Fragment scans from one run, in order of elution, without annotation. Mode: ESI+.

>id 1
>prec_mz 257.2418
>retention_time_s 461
|m/z (Th)|RelativeIntensity|
|:---|:---|
|87.0403|396|
|89.0637|1000|
|99.0763|503|
|99.1216|362|
|123.1202|550|
|139.9821|349|
|140.9034|584|
|143.1030|497|
|145.1284|631|
|155.0765|651|
|173.1527|967|
|225.1488|188|
|237.2180|215|
|238.2244|423|

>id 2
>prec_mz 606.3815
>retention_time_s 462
|m/z (Th)|RelativeIntensity|
|:---|:---|
|164.9929|500|
|177.1102|472|
|215.1424|509|
|298.1678|495|
|313.3077|472|
|357.3356|599|
|461.2625|495|
|540.3569|1000|
|562.3701|655|
|577.8368|608|
|585.4453|537|
|603.4543|778|
|603.9075|707|
|604.4083|590|

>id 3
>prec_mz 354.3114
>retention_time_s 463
|m/z (Th)|RelativeIntensity|
|:---|:---|
|99.0626|118|
|101.0432|92|
|117.0717|127|
|127.0911|96|
|130.0705|75|
|145.1129|65|
|147.0836|81|
|267.2581|79|
|283.2416|64|
|311.1870|62|
|313.2900|240|
|331.3018|1000|
|332.3160|147|
|349.3306|67|

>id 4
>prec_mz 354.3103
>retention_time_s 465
|m/z (Th)|RelativeIntensity|
|:---|:---|
|75.0262|67|
|97.0446|73|
|111.0636|79|
|111.1219|70|
|119.0752|60|
|127.0929|69|
|129.0723|99|
|131.0903|74|
|158.1112|83|
|295.2898|67|
|313.2940|177|
|331.3042|1000|
|332.3064|65|
|350.3112|68|

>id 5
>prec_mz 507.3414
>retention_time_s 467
|m/z (Th)|RelativeIntensity|
|:---|:---|
|89.0598|1000|
|101.0615|514|
|133.0876|969|
|165.1093|455|
|177.1103|490|
|280.0496|420|
|357.3421|404|
|367.2213|420|
|377.2149|451|
|395.7205|479|
|427.3483|447|
|431.2831|361|
|491.2765|396|
|507.3433|447|

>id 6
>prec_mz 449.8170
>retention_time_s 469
|m/z (Th)|RelativeIntensity|
|:---|:---|
|89.0619|534|
|133.0923|538|
|134.0859|357|
|144.0803|437|
|166.0924|419|
|177.1096|938|
|232.1317|404|
|271.8517|368|
|329.1801|1000|
|357.3430|527|
|437.2297|527|
|438.8262|379|
|441.3074|671|
|441.8148|949|

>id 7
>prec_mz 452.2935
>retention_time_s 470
|m/z (Th)|RelativeIntensity|
|:---|:---|
|131.1116|724|
|133.0885|1000|
|153.0971|974|
|179.0654|785|
|210.1128|940|
|221.1349|707|
|249.1713|793|
|261.2209|793|
|319.2755|716|
|386.2224|836|
|388.2200|681|
|420.2247|785|
|441.3167|716|
|450.3055|905|

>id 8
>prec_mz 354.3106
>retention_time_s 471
|m/z (Th)|RelativeIntensity|
|:---|:---|
|99.0606|59|
|121.0686|68|
|127.0931|62|
|140.0954|73|
|149.1029|69|
|180.8660|67|
|227.2184|57|
|295.2772|63|
|310.2869|59|
|311.2698|63|
|313.2929|194|
|331.3026|1000|
|332.3009|277|
|337.3165|58|

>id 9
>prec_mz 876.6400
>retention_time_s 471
|m/z (Th)|RelativeIntensity|
|:---|:---|
|125.1450|648|
|133.0856|682|
|178.1143|724|
|400.0725|524|
|463.7878|565|
|533.3217|552|
|604.1259|531|
|705.3670|800|
|749.5113|552|
|779.5378|1000|
|780.5370|669|
|785.5452|648|
|825.5533|579|
|874.6401|552|

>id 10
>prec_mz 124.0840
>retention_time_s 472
|m/z (Th)|RelativeIntensity|
|:---|:---|
|115.9735|40|
|124.0864|1000|

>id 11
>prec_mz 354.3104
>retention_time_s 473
|m/z (Th)|RelativeIntensity|
|:---|:---|
|95.0856|147|
|109.0411|68|
|113.0764|143|
|113.1043|95|
|115.0603|65|
|127.0930|78|
|161.0985|63|
|187.9836|65|
|226.0954|63|
|257.2284|65|
|313.2912|189|
|331.3024|1000|
|332.3073|312|
|349.3115|100|

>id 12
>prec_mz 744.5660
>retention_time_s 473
|m/z (Th)|RelativeIntensity|
|:---|:---|
|89.0594|396|
|127.1501|243|
|133.0864|1000|
|177.1114|748|
|178.1095|204|
|247.1582|193|
|271.2750|237|
|313.3078|215|
|419.2583|198|
|644.8763|189|
|647.4661|551|
|648.4821|282|
|693.4083|209|
|727.5491|918|

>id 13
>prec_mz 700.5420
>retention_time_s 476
|m/z (Th)|RelativeIntensity|
|:---|:---|
|149.1178|552|
|171.1733|655|
|229.2241|1000|
|237.0223|703|
|247.2091|641|
|309.1812|621|
|311.2967|703|
|627.0561|607|
|627.3971|580|
|636.3578|724|
|639.4907|655|
|683.0999|545|
|683.5261|552|
|696.9576|580|

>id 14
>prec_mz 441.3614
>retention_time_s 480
|m/z (Th)|RelativeIntensity|
|:---|:---|
|95.0826|97|
|110.1049|125|
|139.1073|100|
|149.1335|164|
|159.1163|129|
|163.1883|130|
|187.1510|99|
|193.2012|114|
|203.1832|226|
|217.1938|98|
|405.3526|102|
|423.3675|270|
|424.3777|121|
|441.3634|1000|

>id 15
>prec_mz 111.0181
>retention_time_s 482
|m/z (Th)|RelativeIntensity|
|:---|:---|
|92.9039|1000|

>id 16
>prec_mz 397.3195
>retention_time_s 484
|m/z (Th)|RelativeIntensity|
|:---|:---|
|158.9948|610|
|172.9846|610|
|177.9115|616|
|228.1219|1000|
|229.1241|411|
|247.2408|301|
|268.8140|466|
|317.7464|397|
|337.0953|336|
|349.3403|541|
|372.2027|356|
|379.3182|644|
|380.3257|644|
|393.1749|158|

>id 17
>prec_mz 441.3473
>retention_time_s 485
|m/z (Th)|RelativeIntensity|
|:---|:---|
|108.0739|138|
|130.0492|200|
|193.1985|138|
|228.1228|186|
|267.9050|176|
|269.2195|180|
|283.0945|168|
|302.1727|126|
|338.2943|194|
|355.2962|132|
|357.1443|119|
|389.1522|113|
|424.3544|152|
|441.3509|1000|

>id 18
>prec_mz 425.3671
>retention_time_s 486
|m/z (Th)|RelativeIntensity|
|:---|:---|
|135.1162|435|
|137.1328|944|
|163.1495|449|
|165.1328|486|
|178.1246|435|
|191.1901|977|
|193.1928|453|
|203.1784|500|
|219.2063|1000|
|245.1832|421|
|245.2408|481|
|299.2390|514|
|384.2094|430|
|408.3635|523|

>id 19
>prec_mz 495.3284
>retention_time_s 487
|m/z (Th)|RelativeIntensity|
|:---|:---|
|85.0988|350|
|133.0863|1000|
|178.1138|225|
|203.1201|261|
|210.1239|304|
|212.1353|245|
|226.0782|248|
|288.0934|245|
|327.1905|233|
|331.2119|228|
|364.2449|217|
|382.3463|225|
|472.8012|199|
|488.8068|263|

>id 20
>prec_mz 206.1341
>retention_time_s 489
|m/z (Th)|RelativeIntensity|
|:---|:---|
|95.0644|43|
|102.0516|48|
|103.0628|33|
|113.0631|20|
|161.0827|27|
|166.1185|43|
|170.1183|59|
|176.0912|44|
|182.9818|31|
|188.1258|119|
|206.1362|1000|

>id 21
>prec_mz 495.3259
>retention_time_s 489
|m/z (Th)|RelativeIntensity|
|:---|:---|
|194.0811|850|
|221.0130|580|
|244.1706|710|
|271.8210|760|
|289.2325|740|
|308.8140|990|
|368.8130|780|
|403.2347|960|
|423.1820|1000|
|426.7127|870|
|443.3059|710|
|451.8239|590|
|479.8992|550|
|493.3387|530|

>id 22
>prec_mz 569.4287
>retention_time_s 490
|m/z (Th)|RelativeIntensity|
|:---|:---|
|117.0902|97|
|127.1459|250|
|191.1405|172|
|193.1206|191|
|228.1206|96|
|237.7982|98|
|261.2223|1000|
|262.2255|256|
|303.1397|96|
|319.2648|675|
|320.2628|111|
|566.6163|178|
|566.6621|143|
|567.0366|104|

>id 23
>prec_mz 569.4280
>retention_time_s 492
|m/z (Th)|RelativeIntensity|
|:---|:---|
|107.0530|187|
|145.1151|121|
|147.1064|137|
|175.1469|99|
|177.1273|120|
|205.1392|107|
|261.2208|1000|
|262.2205|99|
|298.0293|110|
|301.2480|256|
|319.2683|389|
|320.2667|152|
|552.0230|127|
|566.6213|233|

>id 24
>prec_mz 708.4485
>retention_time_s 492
|m/z (Th)|RelativeIntensity|
|:---|:---|
|89.0577|380|
|240.2291|323|
|263.1896|308|
|277.2038|526|
|333.1915|357|
|364.0308|365|
|457.4068|327|
|612.9272|342|
|642.4467|661|
|642.9265|864|
|649.3925|369|
|664.4321|748|
|665.4365|455|
|706.4627|1000|

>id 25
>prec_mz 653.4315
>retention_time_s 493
|m/z (Th)|RelativeIntensity|
|:---|:---|
|147.0995|787|
|177.1113|462|
|221.1398|689|
|241.2362|458|
|377.2104|520|
|430.2791|613|
|597.8928|502|
|621.4138|951|
|621.9142|800|
|622.4214|476|
|650.4128|871|
|650.4736|622|
|651.4097|569|
|651.9077|1000|

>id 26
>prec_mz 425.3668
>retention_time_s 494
|m/z (Th)|RelativeIntensity|
|:---|:---|
|107.0859|714|
|161.0331|765|
|163.1055|698|
|189.0042|647|
|189.1572|647|
|193.1952|949|
|215.1391|757|
|242.2448|899|
|327.2771|1000|
|359.2029|899|
|381.3291|815|
|400.2270|807|
|407.3700|782|
|418.9330|824|

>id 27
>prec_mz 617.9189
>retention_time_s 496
|m/z (Th)|RelativeIntensity|
|:---|:---|
|85.1006|467|
|158.1255|533|
|177.1161|456|
|209.2282|549|
|215.9940|505|
|228.1057|549|
|240.0673|467|
|253.2976|456|
|287.1186|472|
|304.2401|539|
|315.1980|1000|
|576.8895|566|
|615.3993|637|
|615.4406|483|

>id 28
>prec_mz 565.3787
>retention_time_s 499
|m/z (Th)|RelativeIntensity|
|:---|:---|
|117.0895|240|
|166.0936|235|
|188.1012|386|
|191.1295|228|
|282.2785|1000|
|287.2581|223|
|298.3458|401|
|299.3091|328|
|300.3127|206|
|311.3142|214|
|533.3579|250|
|562.3683|456|
|562.8606|260|
|563.1331|204|

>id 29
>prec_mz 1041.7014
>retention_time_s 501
|m/z (Th)|RelativeIntensity|
|:---|:---|
|228.1217|550|
|550.6151|540|
|597.3831|793|
|629.4445|577|
|641.9374|595|
|666.5671|595|
|683.0964|604|
|781.7907|522|
|876.7540|766|
|938.6311|550|
|1037.7640|856|
|1038.7441|558|
|1039.6801|504|
|1039.7837|1000|

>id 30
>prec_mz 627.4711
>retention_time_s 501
|m/z (Th)|RelativeIntensity|
|:---|:---|
|117.0928|57|
|193.1198|76|
|233.1755|78|
|251.1665|58|
|252.1652|83|
|261.2215|1000|
|262.2247|198|
|291.2148|66|
|301.2441|57|
|309.2103|137|
|319.2620|403|
|377.3049|76|
|493.3819|113|
|627.4800|438|

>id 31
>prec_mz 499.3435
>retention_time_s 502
|m/z (Th)|RelativeIntensity|
|:---|:---|
|89.0608|583|
|99.1160|442|
|113.1348|759|
|117.0889|1000|
|133.0858|477|
|152.0431|568|
|153.0027|573|
|173.1525|799|
|177.1067|603|
|210.1063|492|
|233.1714|437|
|244.0884|422|
|268.1843|442|
|419.3756|442|

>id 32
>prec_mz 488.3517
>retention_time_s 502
|m/z (Th)|RelativeIntensity|
|:---|:---|
|80.9477|177|
|89.0584|605|
|133.0843|1000|
|162.1164|137|
|177.1128|325|
|199.1233|281|
|201.7754|115|
|243.1634|154|
|318.9669|115|
|354.2199|127|
|385.3558|242|
|465.9717|118|
|481.2557|126|
|485.0971|118|

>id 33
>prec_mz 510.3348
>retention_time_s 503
|m/z (Th)|RelativeIntensity|
|:---|:---|
|89.0609|525|
|115.1095|481|
|117.0919|1000|
|190.9007|481|
|228.1170|607|
|231.1792|468|
|243.2254|468|
|303.8510|665|
|343.2163|500|
|385.9773|494|
|386.2991|696|
|408.8000|709|
|494.4072|538|
|508.5844|614|

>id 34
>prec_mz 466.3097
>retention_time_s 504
|m/z (Th)|RelativeIntensity|
|:---|:---|
|90.9794|819|
|162.1186|467|
|177.1050|743|
|203.0266|676|
|228.1198|1000|
|269.1496|619|
|271.8671|628|
|330.1942|667|
|333.1781|543|
|347.1898|686|
|353.2138|638|
|413.8045|524|
|464.3241|705|
|464.4234|495|

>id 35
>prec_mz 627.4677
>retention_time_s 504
|m/z (Th)|RelativeIntensity|
|:---|:---|
|117.0905|207|
|137.1406|114|
|140.0704|91|
|173.1147|99|
|191.1643|133|
|233.1744|124|
|261.2203|1000|
|262.2270|374|
|279.1949|119|
|319.2645|498|
|373.1015|104|
|393.2163|105|
|500.1600|95|
|624.7328|90|

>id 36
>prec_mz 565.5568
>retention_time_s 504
|m/z (Th)|RelativeIntensity|
|:---|:---|
|257.2493|159|
|281.2914|207|
|282.2792|1000|
|282.3249|158|
|284.7198|159|
|299.3015|137|
|309.3384|193|
|310.3090|997|
|311.3210|185|
|327.3355|204|
|338.1421|146|
|393.2273|167|
|434.3195|137|
|563.3544|150|

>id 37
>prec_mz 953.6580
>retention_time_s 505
|m/z (Th)|RelativeIntensity|
|:---|:---|
|140.0659|103|
|228.1087|160|
|248.1332|115|
|344.7690|93|
|374.7754|136|
|389.2519|110|
|393.3000|82|
|433.8297|89|
|448.2840|149|
|638.5674|101|
|720.5605|95|
|743.5163|144|
|951.6879|360|
|953.6695|1000|

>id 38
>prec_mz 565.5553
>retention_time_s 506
|m/z (Th)|RelativeIntensity|
|:---|:---|
|112.1210|87|
|169.1919|84|
|228.1211|114|
|281.2959|175|
|282.2801|918|
|283.2765|182|
|299.3021|333|
|309.3251|165|
|310.3123|1000|
|311.3188|115|
|327.3354|260|
|345.2298|89|
|393.3101|86|
|562.8510|90|

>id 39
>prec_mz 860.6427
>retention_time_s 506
|m/z (Th)|RelativeIntensity|
|:---|:---|
|133.0835|741|
|177.1084|643|
|239.1312|616|
|324.2168|669|
|359.2883|589|
|435.3588|803|
|459.3462|803|
|520.3286|625|
|648.9470|1000|
|665.4340|794|
|799.6198|598|
|822.7185|946|
|843.6235|777|
|858.5545|625|

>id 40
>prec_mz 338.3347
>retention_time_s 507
|m/z (Th)|RelativeIntensity|
|:---|:---|
|80.9538|226|
|111.1154|233|
|121.1002|229|
|125.0981|339|
|141.9364|223|
|162.9015|274|
|163.1479|254|
|178.1758|257|
|181.1574|329|
|189.9789|219|
|254.9056|223|
|314.9123|315|
|321.3199|1000|
|322.3274|229|

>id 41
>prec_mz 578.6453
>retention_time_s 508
|m/z (Th)|RelativeIntensity|
|:---|:---|
|296.3327|377|
|297.2856|392|
|305.1448|392|
|316.1599|507|
|326.3688|855|
|354.4019|384|
|412.7317|413|
|461.1666|384|
|501.3242|435|
|509.3021|413|
|552.4041|667|
|562.5619|435|
|575.8806|833|
|576.4005|1000|

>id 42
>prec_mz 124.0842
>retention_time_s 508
|m/z (Th)|RelativeIntensity|
|:---|:---|
|98.9611|25|
|124.0875|1000|

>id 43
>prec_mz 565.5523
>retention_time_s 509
|m/z (Th)|RelativeIntensity|
|:---|:---|
|228.1186|227|
|256.8212|74|
|281.2920|127|
|282.2797|1000|
|283.2800|197|
|284.2863|92|
|284.8141|68|
|299.3037|201|
|304.2009|71|
|309.3269|338|
|310.3098|920|
|311.3112|248|
|327.3371|233|
|328.3394|93|

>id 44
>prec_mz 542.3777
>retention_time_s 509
|m/z (Th)|RelativeIntensity|
|:---|:---|
|101.0951|296|
|115.1108|452|
|117.0928|336|
|129.0819|275|
|157.1280|262|
|173.1531|1000|
|214.1652|344|
|231.1927|365|
|233.1753|365|
|247.1989|333|
|272.1978|368|
|347.2777|331|
|429.2783|601|
|539.4332|267|

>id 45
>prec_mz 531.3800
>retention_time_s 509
|m/z (Th)|RelativeIntensity|
|:---|:---|
|99.0793|177|
|101.0944|131|
|115.1120|285|
|117.0897|1000|
|175.1314|420|
|176.1373|109|
|195.1460|86|
|231.1965|84|
|233.1793|280|
|285.8142|93|
|367.2844|105|
|413.2537|97|
|465.3328|122|
|531.3723|426|

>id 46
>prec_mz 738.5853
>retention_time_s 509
|m/z (Th)|RelativeIntensity|
|:---|:---|
|228.1233|181|
|289.2295|153|
|375.3047|157|
|399.0774|216|
|431.2583|210|
|553.8943|181|
|571.6697|142|
|636.3293|167|
|734.5467|555|
|734.9847|142|
|735.4702|179|
|735.5428|1000|
|736.2454|173|
|736.5277|249|

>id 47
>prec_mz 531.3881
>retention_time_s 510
|m/z (Th)|RelativeIntensity|
|:---|:---|
|115.1110|302|
|116.1144|320|
|117.0899|1000|
|173.1513|328|
|174.2077|99|
|175.1336|907|
|231.1974|108|
|233.1744|615|
|282.3138|93|
|291.2101|92|
|309.2226|174|
|349.2611|186|
|407.2950|194|
|426.3255|93|

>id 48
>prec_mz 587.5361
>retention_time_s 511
|m/z (Th)|RelativeIntensity|
|:---|:---|
|101.0335|563|
|110.0765|613|
|127.1416|588|
|230.2214|521|
|397.7273|622|
|398.9470|529|
|402.7272|563|
|443.2581|765|
|498.8769|613|
|504.6531|874|
|508.4376|630|
|539.8794|613|
|546.1122|739|
|585.4470|1000|

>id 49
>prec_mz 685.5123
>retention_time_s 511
|m/z (Th)|RelativeIntensity|
|:---|:---|
|101.0953|82|
|175.1431|164|
|193.1205|107|
|233.1799|125|
|251.1718|93|
|261.2219|1000|
|262.2259|145|
|263.2286|65|
|309.2060|93|
|319.2643|623|
|320.2718|86|
|343.7652|73|
|367.2617|73|
|377.3091|75|

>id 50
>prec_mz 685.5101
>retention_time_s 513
|m/z (Th)|RelativeIntensity|
|:---|:---|
|117.0913|130|
|127.1439|132|
|177.1286|151|
|193.1214|147|
|251.1879|77|
|261.2209|1000|
|262.2245|132|
|301.2583|91|
|309.2070|80|
|319.2640|337|
|320.2722|80|
|377.3076|107|
|493.3900|86|
|685.5192|231|

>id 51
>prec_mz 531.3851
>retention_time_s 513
|m/z (Th)|RelativeIntensity|
|:---|:---|
|80.9506|155|
|115.0775|270|
|115.1147|472|
|117.0917|937|
|158.1150|177|
|166.0470|167|
|173.1585|293|
|174.1539|249|
|175.1332|1000|
|175.1624|172|
|231.2136|141|
|233.1740|595|
|407.2973|185|
|529.4231|156|

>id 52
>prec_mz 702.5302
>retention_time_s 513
|m/z (Th)|RelativeIntensity|
|:---|:---|
|87.0426|142|
|103.0749|133|
|228.8856|116|
|261.2231|1000|
|262.2231|454|
|285.2773|132|
|355.1914|132|
|488.1183|113|
|589.3613|123|
|685.5237|137|
|699.9003|121|
|699.9771|117|
|700.4883|256|
|700.9770|151|

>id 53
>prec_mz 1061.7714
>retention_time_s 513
|m/z (Th)|RelativeIntensity|
|:---|:---|
|117.0955|276|
|118.0958|230|
|173.1549|1000|
|231.1941|249|
|233.1727|197|
|289.2370|261|
|290.2452|253|
|347.2726|340|
|348.2799|220|
|446.8137|178|
|575.3940|176|
|890.6082|230|
|895.6689|145|
|1061.7666|185|

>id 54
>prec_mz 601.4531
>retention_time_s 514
|m/z (Th)|RelativeIntensity|
|:---|:---|
|178.9989|97|
|219.0944|49|
|228.1170|122|
|233.1223|56|
|277.2321|53|
|322.3087|57|
|432.9370|56|
|452.3701|63|
|463.4207|74|
|511.3908|58|
|521.9498|50|
|560.9523|49|
|589.4371|74|
|601.4600|1000|

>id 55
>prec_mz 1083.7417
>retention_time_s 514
|m/z (Th)|RelativeIntensity|
|:---|:---|
|190.0231|667|
|478.9620|645|
|504.1389|742|
|540.0117|581|
|610.3088|699|
|678.3991|785|
|750.5159|591|
|843.4927|591|
|955.5900|613|
|1001.4982|774|
|1042.4353|1000|
|1078.7627|656|
|1079.8363|828|
|1081.7791|624|

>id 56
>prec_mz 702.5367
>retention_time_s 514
|m/z (Th)|RelativeIntensity|
|:---|:---|
|117.0898|127|
|190.9033|155|
|220.1804|135|
|261.2166|1000|
|262.2189|308|
|316.2277|141|
|317.8853|144|
|319.2592|171|
|485.0157|131|
|685.5280|343|
|699.4712|326|
|699.9807|174|
|700.9510|160|
|702.5447|597|

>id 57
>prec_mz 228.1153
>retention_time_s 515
|m/z (Th)|RelativeIntensity|
|:---|:---|
|119.9736|734|
|155.9752|787|
|161.9632|841|
|181.9760|883|
|182.9644|1000|
|183.9511|596|
|184.0976|883|
|198.0945|745|
|226.0296|181|

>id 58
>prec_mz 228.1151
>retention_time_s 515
|m/z (Th)|RelativeIntensity|
|:---|:---|
|124.9610|930|
|141.1019|744|
|177.9532|1000|
|186.9779|838|
|203.9719|535|
|213.9616|314|
|225.9906|454|
|226.1805|628|

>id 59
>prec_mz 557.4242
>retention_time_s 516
|m/z (Th)|RelativeIntensity|
|:---|:---|
|80.9418|277|
|89.0605|387|
|179.1380|529|
|196.8619|270|
|228.1208|336|
|285.2884|325|
|297.0802|288|
|342.7732|277|
|383.3435|332|
|387.9907|270|
|553.8640|416|
|554.3854|704|
|554.6379|1000|
|554.8830|773|

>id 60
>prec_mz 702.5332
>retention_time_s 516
|m/z (Th)|RelativeIntensity|
|:---|:---|
|101.0618|293|
|228.1221|293|
|259.2181|445|
|261.2204|1000|
|262.2263|324|
|516.2307|402|
|582.4005|320|
|609.4069|367|
|667.7585|293|
|698.4552|344|
|699.4711|442|
|699.5663|312|
|700.4846|465|
|700.9876|367|

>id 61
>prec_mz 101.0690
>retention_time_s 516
|m/z (Th)|RelativeIntensity|
|:---|:---|
|100.0766|147|
|101.0726|1000|
|101.1002|89|

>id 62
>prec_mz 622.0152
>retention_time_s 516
|m/z (Th)|RelativeIntensity|
|:---|:---|
|228.1217|825|
|244.9171|370|
|264.1980|435|
|269.9426|480|
|290.9169|370|
|344.2430|480|
|351.9653|490|
|393.9744|1000|
|442.7091|375|
|477.9783|445|
|496.0185|395|
|540.0247|435|
|556.4372|370|
|619.3669|440|

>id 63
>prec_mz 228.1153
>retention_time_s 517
|m/z (Th)|RelativeIntensity|
|:---|:---|
|101.9641|256|
|156.0550|263|
|177.9544|176|
|186.9449|252|
|200.9704|1000|
|211.1139|308|

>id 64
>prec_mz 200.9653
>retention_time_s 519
|m/z (Th)|RelativeIntensity|
|:---|:---|
|137.9634|568|
|141.9347|727|
|156.9823|784|
|159.9457|761|
|169.9390|591|
|183.0468|1000|

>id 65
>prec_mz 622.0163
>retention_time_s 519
|m/z (Th)|RelativeIntensity|
|:---|:---|
|186.9559|667|
|190.9028|810|
|207.9652|778|
|217.1694|698|
|310.1267|793|
|311.9432|1000|
|377.2734|714|
|457.9908|730|
|540.0207|698|
|619.4050|683|
|619.8839|651|
|620.0878|603|
|620.3719|817|
|620.4169|659|

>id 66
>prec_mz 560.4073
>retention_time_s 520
|m/z (Th)|RelativeIntensity|
|:---|:---|
|115.1113|848|
|117.0904|896|
|117.1285|232|
|173.1501|1000|
|175.1309|475|
|175.1564|256|
|176.1355|273|
|211.1793|213|
|226.1034|168|
|233.1721|525|
|291.2202|179|
|365.2602|173|
|396.2850|217|
|482.6674|186|

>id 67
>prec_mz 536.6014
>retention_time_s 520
|m/z (Th)|RelativeIntensity|
|:---|:---|
|147.0986|566|
|163.9805|600|
|258.7986|641|
|270.3207|758|
|282.2777|690|
|286.9186|579|
|290.7966|896|
|299.3001|593|
|318.8127|600|
|408.7942|600|
|425.1707|669|
|453.7770|931|
|471.7999|931|
|489.7986|1000|

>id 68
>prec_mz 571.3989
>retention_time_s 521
|m/z (Th)|RelativeIntensity|
|:---|:---|
|81.0297|337|
|115.1118|1000|
|116.1163|215|
|117.0917|343|
|173.1540|906|
|174.1570|300|
|175.1307|159|
|185.1332|242|
|214.1563|231|
|231.1979|436|
|234.1791|213|
|243.1753|215|
|311.2177|135|
|347.2819|195|

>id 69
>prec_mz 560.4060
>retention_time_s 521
|m/z (Th)|RelativeIntensity|
|:---|:---|
|99.0789|215|
|115.1112|928|
|116.1124|216|
|117.0913|848|
|118.0955|103|
|173.1545|726|
|175.1327|1000|
|228.1173|181|
|233.1739|517|
|234.1819|117|
|275.8881|127|
|291.2139|244|
|349.2569|100|
|412.9727|97|

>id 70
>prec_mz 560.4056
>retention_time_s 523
|m/z (Th)|RelativeIntensity|
|:---|:---|
|101.0932|93|
|115.1128|480|
|117.0902|1000|
|173.1170|53|
|173.1543|223|
|174.1559|84|
|175.1349|706|
|228.1264|94|
|233.1755|385|
|291.2200|125|
|350.2504|53|
|408.2932|53|
|485.3303|52|
|524.3763|64|

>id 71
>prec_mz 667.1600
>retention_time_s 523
|m/z (Th)|RelativeIntensity|
|:---|:---|
|225.0427|223|
|281.0620|199|
|285.0088|173|
|310.2039|176|
|341.0193|368|
|342.0212|182|
|355.0716|402|
|356.0701|308|
|359.0253|595|
|429.0933|1000|
|430.0931|314|
|431.0866|280|
|582.4033|472|
|664.6302|175|

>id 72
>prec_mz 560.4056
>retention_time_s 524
|m/z (Th)|RelativeIntensity|
|:---|:---|
|100.0766|83|
|115.1128|450|
|117.0918|1000|
|118.0961|129|
|158.1138|75|
|173.1564|724|
|175.1321|758|
|194.9885|84|
|228.1164|87|
|233.1766|285|
|291.2176|290|
|347.2129|81|
|407.3020|161|
|465.3410|96|

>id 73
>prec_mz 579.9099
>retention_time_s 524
|m/z (Th)|RelativeIntensity|
|:---|:---|
|115.1118|640|
|117.0894|172|
|126.0526|244|
|173.1558|1000|
|175.1296|180|
|175.1416|178|
|185.1375|195|
|203.1051|178|
|233.1745|325|
|273.1947|220|
|301.2167|191|
|326.3805|200|
|484.8022|202|
|537.3485|253|

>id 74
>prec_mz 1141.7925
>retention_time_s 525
|m/z (Th)|RelativeIntensity|
|:---|:---|
|136.0847|1000|
|314.7896|729|
|392.8420|739|
|453.7695|609|
|591.7900|674|
|637.6249|598|
|649.4464|620|
|703.6058|826|
|851.9890|892|
|945.9441|924|
|980.9372|739|
|1059.0557|729|
|1085.7555|870|
|1138.8615|902|

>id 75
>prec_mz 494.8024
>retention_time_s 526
|m/z (Th)|RelativeIntensity|
|:---|:---|
|98.9942|312|
|125.1302|307|
|147.1023|353|
|165.9213|460|
|190.9066|367|
|219.1532|349|
|270.3211|395|
|274.7979|372|
|289.7940|544|
|330.2311|493|
|335.1814|465|
|461.3954|400|
|471.8021|1000|
|489.8109|414|

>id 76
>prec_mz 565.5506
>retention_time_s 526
|m/z (Th)|RelativeIntensity|
|:---|:---|
|127.1142|206|
|161.1119|215|
|173.1563|259|
|198.8566|194|
|228.1208|215|
|228.1456|280|
|281.2931|310|
|282.2777|1000|
|299.3109|382|
|309.3273|440|
|310.3159|709|
|327.3358|324|
|443.2616|264|
|563.1170|204|

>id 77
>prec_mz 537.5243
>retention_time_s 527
|m/z (Th)|RelativeIntensity|
|:---|:---|
|113.1306|59|
|124.9423|64|
|139.0477|71|
|206.8920|52|
|214.9969|70|
|228.1167|164|
|281.2950|224|
|282.2782|1000|
|283.2849|158|
|299.3071|235|
|371.1806|52|
|381.7956|87|
|471.7930|66|
|489.8078|149|

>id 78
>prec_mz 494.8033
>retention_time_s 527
|m/z (Th)|RelativeIntensity|
|:---|:---|
|98.9816|552|
|125.0987|828|
|171.1129|567|
|190.9064|672|
|197.1899|627|
|228.1221|985|
|270.3189|821|
|290.8182|530|
|310.9182|567|
|316.8198|739|
|426.7873|552|
|457.0223|844|
|457.3300|627|
|489.8093|1000|

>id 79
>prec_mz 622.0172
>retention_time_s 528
|m/z (Th)|RelativeIntensity|
|:---|:---|
|90.9718|312|
|228.1200|1000|
|239.2369|267|
|257.1260|277|
|263.2024|252|
|293.9175|267|
|324.0732|271|
|421.2377|252|
|423.2646|290|
|477.9885|490|
|540.0076|395|
|605.6203|309|
|611.4064|398|
|618.4204|280|

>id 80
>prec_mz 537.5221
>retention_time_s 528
|m/z (Th)|RelativeIntensity|
|:---|:---|
|228.1176|89|
|256.8077|36|
|270.3233|35|
|281.2928|279|
|282.2794|1000|
|283.2848|210|
|299.3054|317|
|300.3048|59|
|363.7920|61|
|453.7912|62|
|454.7962|51|
|471.7971|52|
|489.8083|203|
|499.3858|36|

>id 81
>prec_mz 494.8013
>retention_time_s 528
|m/z (Th)|RelativeIntensity|
|:---|:---|
|95.0843|521|
|162.9043|736|
|244.7940|450|
|261.1653|585|
|296.3274|479|
|299.3374|500|
|318.7895|764|
|324.7994|471|
|381.7988|785|
|415.3661|479|
|471.7966|1000|
|475.4095|664|
|487.7808|443|
|492.3810|500|

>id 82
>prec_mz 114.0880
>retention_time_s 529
|m/z (Th)|RelativeIntensity|
|:---|:---|
|113.0705|129|
|114.0894|1000|
|114.1166|89|
|114.1450|38|

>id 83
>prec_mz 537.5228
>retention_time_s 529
|m/z (Th)|RelativeIntensity|
|:---|:---|
|98.9837|24|
|228.1183|31|
|281.2937|247|
|282.2781|1000|
|283.2816|305|
|299.3080|261|
|300.3022|36|
|310.3076|30|
|318.7873|27|
|381.7942|21|
|471.8138|27|
|489.7998|55|

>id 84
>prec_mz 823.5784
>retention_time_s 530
|m/z (Th)|RelativeIntensity|
|:---|:---|
|197.0670|723|
|255.1538|526|
|329.1985|480|
|355.0719|480|
|389.2572|469|
|445.2810|785|
|679.4923|554|
|777.5520|638|
|819.5991|1000|
|820.6144|678|
|820.7004|712|
|820.7853|571|
|821.5883|802|
|821.6445|610|

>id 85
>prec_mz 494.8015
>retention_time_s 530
|m/z (Th)|RelativeIntensity|
|:---|:---|
|199.8139|525|
|210.1497|504|
|234.8769|792|
|254.8200|547|
|270.3215|489|
|281.8043|482|
|297.2151|504|
|306.8312|611|
|318.7846|1000|
|381.1825|568|
|408.7934|597|
|465.7730|720|
|468.8487|583|
|473.8646|532|

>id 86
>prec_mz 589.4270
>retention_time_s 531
|m/z (Th)|RelativeIntensity|
|:---|:---|
|101.0982|200|
|115.0730|131|
|115.1114|562|
|116.1133|130|
|117.0916|1000|
|133.0856|136|
|173.1542|519|
|175.1333|510|
|176.1396|153|
|231.1998|133|
|233.1754|320|
|291.2256|168|
|587.5495|271|
|589.4207|263|

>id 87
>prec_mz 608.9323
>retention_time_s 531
|m/z (Th)|RelativeIntensity|
|:---|:---|
|97.0999|492|
|107.9644|431|
|115.1147|827|
|147.0545|492|
|173.1493|685|
|174.1517|528|
|231.1993|446|
|243.1694|497|
|244.1778|533|
|361.2649|442|
|403.1813|518|
|427.3075|508|
|471.3734|599|
|600.4283|1000|

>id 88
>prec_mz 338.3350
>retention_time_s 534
|m/z (Th)|RelativeIntensity|
|:---|:---|
|85.0645|937|
|167.1702|883|
|180.1741|1000|
|198.1793|721|
|199.2111|892|
|278.1567|703|
|296.3376|252|
|308.9002|703|
|322.3173|514|
|322.8352|216|

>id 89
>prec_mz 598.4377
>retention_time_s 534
|m/z (Th)|RelativeIntensity|
|:---|:---|
|115.1128|765|
|173.1541|1000|
|175.1310|162|
|185.1353|97|
|214.1553|267|
|228.1203|125|
|231.1957|232|
|243.1742|165|
|289.2368|131|
|311.2227|153|
|347.2882|83|
|369.2548|127|
|371.2409|102|
|429.2812|105|

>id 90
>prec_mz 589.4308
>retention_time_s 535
|m/z (Th)|RelativeIntensity|
|:---|:---|
|115.0786|100|
|115.1114|607|
|117.0900|1000|
|173.1530|577|
|174.1566|137|
|175.1322|622|
|231.1949|169|
|233.1740|409|
|234.1779|132|
|291.2138|196|
|292.2213|90|
|349.2613|90|
|367.2726|100|
|587.5501|208|

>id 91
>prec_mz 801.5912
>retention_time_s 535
|m/z (Th)|RelativeIntensity|
|:---|:---|
|127.1456|241|
|176.1462|197|
|247.1862|206|
|261.2222|656|
|289.2467|188|
|301.2588|291|
|301.7151|175|
|319.2630|1000|
|320.2682|239|
|435.3463|208|
|551.4227|342|
|669.5212|154|
|744.8541|256|
|801.5941|254|

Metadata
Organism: Homo sapiens
Instrument: maXis
Preparation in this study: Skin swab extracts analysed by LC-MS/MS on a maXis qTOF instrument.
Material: skin swab extract
Title: skin swabs
Keywords: skin swabs, lesions
